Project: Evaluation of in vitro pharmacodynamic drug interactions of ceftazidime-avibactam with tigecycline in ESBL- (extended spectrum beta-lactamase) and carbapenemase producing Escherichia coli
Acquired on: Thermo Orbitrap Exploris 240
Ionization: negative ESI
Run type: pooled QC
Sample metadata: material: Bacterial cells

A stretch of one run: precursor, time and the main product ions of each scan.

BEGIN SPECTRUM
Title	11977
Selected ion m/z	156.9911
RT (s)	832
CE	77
#m/z  RA
59.0140  100
92.6224  10
103.6152  10
END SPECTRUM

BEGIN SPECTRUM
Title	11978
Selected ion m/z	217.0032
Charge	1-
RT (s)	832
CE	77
#m/z  RA
59.0139  100
109.8926  7
141.8361  7
174.9930  27
END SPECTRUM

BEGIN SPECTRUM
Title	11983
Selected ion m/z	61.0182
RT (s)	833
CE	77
#m/z  RA
61.0182  100
END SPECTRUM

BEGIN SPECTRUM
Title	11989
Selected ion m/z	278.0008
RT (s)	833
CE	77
#m/z  RA
55.5588  83
58.2685  74
61.1162  74
80.0313  75
164.3065  100
229.3838  75
END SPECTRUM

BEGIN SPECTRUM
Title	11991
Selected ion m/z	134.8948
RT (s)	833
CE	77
#m/z  RA
99.9259  11
134.8949  100
END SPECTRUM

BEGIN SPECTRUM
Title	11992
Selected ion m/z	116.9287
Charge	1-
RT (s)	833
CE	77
#m/z  RA
48.9183  2
73.0296  11
99.9259  38
116.9287  100
END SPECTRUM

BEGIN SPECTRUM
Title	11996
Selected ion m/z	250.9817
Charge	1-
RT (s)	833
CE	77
#m/z  RA
70.1724  78
70.3239  75
74.5970  73
85.7338  80
86.9460  79
113.7612  100
126.9065  76
END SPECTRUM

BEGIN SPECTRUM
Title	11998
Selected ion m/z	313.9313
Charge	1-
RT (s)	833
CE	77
#m/z  RA
55.8881  23
61.9885  100
94.4994  28
129.6751  27
203.5917  28
211.3645  25
302.9552  25
END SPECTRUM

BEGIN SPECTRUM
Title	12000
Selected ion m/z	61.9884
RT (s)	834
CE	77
#m/z  RA
45.9935  6
61.9885  100
END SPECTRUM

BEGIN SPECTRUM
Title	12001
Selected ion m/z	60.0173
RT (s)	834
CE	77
#m/z  RA
60.0173  100
END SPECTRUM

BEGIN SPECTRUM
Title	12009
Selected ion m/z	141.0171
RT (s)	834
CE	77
#m/z  RA
59.0139  100
END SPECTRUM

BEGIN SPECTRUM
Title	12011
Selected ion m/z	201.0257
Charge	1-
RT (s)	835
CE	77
#m/z  RA
58.4893  4
59.0139  100
60.8656  3
157.0362  5
201.0257  8
END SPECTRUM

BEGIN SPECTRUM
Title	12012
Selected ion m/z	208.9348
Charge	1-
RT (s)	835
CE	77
#m/z  RA
47.5167  74
65.4905  83
86.1001  73
113.1358  90
172.3862  100
END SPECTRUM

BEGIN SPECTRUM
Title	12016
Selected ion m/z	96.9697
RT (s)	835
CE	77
#m/z  RA
78.9592  100
79.9575  13
96.9698  25
END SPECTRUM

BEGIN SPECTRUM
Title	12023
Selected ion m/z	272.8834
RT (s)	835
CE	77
#m/z  RA
70.0135  9
81.0633  12
96.0058  11
99.9261  32
116.9286  100
134.1092  9
135.1268  12
149.8728  11
END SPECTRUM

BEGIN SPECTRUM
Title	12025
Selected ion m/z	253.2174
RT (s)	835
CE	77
#m/z  RA
88.0039  18
105.8547  22
200.8015  17
253.2160  100
END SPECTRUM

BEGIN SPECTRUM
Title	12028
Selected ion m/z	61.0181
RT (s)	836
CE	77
#m/z  RA
61.0182  100
END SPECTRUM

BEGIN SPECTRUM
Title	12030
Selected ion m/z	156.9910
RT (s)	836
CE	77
#m/z  RA
55.8912  10
59.0140  100
155.0360  13
END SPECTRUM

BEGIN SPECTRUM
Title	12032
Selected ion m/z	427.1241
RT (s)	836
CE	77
#m/z  RA
78.9595  12
227.0440  100
227.0708  9
332.0178  6
427.1227  7
END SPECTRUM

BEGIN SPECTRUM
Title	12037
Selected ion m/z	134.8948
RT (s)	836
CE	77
#m/z  RA
60.0381  2
80.1010  2
99.9260  14
134.8949  100
END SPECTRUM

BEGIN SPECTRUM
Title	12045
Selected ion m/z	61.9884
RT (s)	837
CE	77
#m/z  RA
45.9935  7
61.9885  100
END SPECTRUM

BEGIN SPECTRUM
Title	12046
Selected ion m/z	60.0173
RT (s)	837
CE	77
#m/z  RA
60.0173  100
END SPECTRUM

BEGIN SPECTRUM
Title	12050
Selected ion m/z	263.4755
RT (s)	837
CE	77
#m/z  RA
51.2396  26
70.2861  29
78.9593  69
134.0476  100
136.5794  23
227.7175  25
END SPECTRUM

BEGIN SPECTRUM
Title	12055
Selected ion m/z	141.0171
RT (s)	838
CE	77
#m/z  RA
59.0139  100
141.0177  1
END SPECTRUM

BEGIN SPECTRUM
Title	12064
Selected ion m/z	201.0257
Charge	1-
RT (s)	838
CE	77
#m/z  RA
59.0139  100
135.9940  5
157.0363  10
201.0261  5
END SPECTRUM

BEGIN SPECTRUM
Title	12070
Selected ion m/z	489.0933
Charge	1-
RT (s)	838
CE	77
#m/z  RA
267.0456  50
347.0815  100
END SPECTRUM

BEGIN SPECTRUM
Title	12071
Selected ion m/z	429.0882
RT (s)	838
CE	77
#m/z  RA
105.8710  58
128.0355  100
143.0470  60
229.0432  90
395.3783  46
END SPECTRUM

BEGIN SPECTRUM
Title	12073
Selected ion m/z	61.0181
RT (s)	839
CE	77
#m/z  RA
61.0182  100
END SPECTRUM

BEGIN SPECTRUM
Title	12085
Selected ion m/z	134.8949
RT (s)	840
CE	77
#m/z  RA
42.0328  2
74.0808  3
99.9258  12
134.8949  100
END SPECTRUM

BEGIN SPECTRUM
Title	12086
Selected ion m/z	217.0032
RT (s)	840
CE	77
#m/z  RA
59.0139  100
127.9549  8
146.9048  7
174.9930  18
END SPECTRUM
